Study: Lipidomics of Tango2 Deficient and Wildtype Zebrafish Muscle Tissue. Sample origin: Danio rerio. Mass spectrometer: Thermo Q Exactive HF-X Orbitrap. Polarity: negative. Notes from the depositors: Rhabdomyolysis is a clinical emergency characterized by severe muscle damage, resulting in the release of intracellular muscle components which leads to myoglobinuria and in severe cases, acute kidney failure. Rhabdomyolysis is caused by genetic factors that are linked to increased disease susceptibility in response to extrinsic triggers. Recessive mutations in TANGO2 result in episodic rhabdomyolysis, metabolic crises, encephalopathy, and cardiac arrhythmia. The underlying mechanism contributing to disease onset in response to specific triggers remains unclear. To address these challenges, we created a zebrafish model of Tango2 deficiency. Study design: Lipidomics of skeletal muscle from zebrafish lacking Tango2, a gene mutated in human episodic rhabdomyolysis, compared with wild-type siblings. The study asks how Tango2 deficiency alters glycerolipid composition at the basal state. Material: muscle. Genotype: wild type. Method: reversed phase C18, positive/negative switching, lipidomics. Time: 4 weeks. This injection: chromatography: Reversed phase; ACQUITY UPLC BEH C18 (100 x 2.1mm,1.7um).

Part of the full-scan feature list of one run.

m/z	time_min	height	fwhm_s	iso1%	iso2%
489.016	16.39	1.5e5	11	-	-
835.536	16.41	2.3e5	44	-	-
297.243	16.43	2.0e5	22	-	-
316.984	16.43	1.7e5	12	-	-
886.943	16.46	3.6e5	16	-	-
428.998	16.46	1.7e5	12	-	-
401.004	16.46	1.6e5	14	-	-
257.002	16.46	1.4e5	11	-	-
1168.197	16.48	4.3e5	5	83	-
218.914	16.48	3.6e5	22	-	-
301.673	16.48	2.6e5	26	-	-
416.075	16.48	1.9e5	15	-	-
375.005	16.48	1.8e5	11	-	-
314.987	16.48	1.4e5	8	-	-
368.998	16.50	2.1e5	22	-	-
324.990	16.50	1.8e5	23	-	-
247.000	16.52	2.5e5	166	-	-
321.210	16.52	2.2e5	20	-	-
218.988	16.52	1.7e5	12	-	-
401.021	16.52	1.5e5	14	-	-
294.183	16.52	1.5e5	30	-	-
201.940	16.55	3.4e5	24	-	-
455.013	16.55	2.0e5	10	-	-
343.000	16.55	1.9e5	14	-	-
444.106	16.55	1.8e5	8	-	-
331.000	16.55	1.5e5	14	-	-
399.006	16.55	1.5e5	12	-	-
232.984	16.55	1.4e5	18	-	-
862.634	16.57	7.0e5	8	-	-
301.689	16.57	2.8e5	31	-	-
209.833	16.57	2.7e5	14	-	-
680.029	16.57	2.2e5	41	-	-
379.000	16.57	1.8e5	8	-	-
863.529	16.59	1.2e6	8	-	-
862.528	16.59	3.1e5	26	-	-
275.824	16.59	2.0e5	19	-	-
226.971	16.59	1.5e5	12	-	-
228.969	16.61	2.3e5	34	-	-
446.104	16.61	1.9e5	9	-	-
242.986	16.61	1.9e5	12	-	-
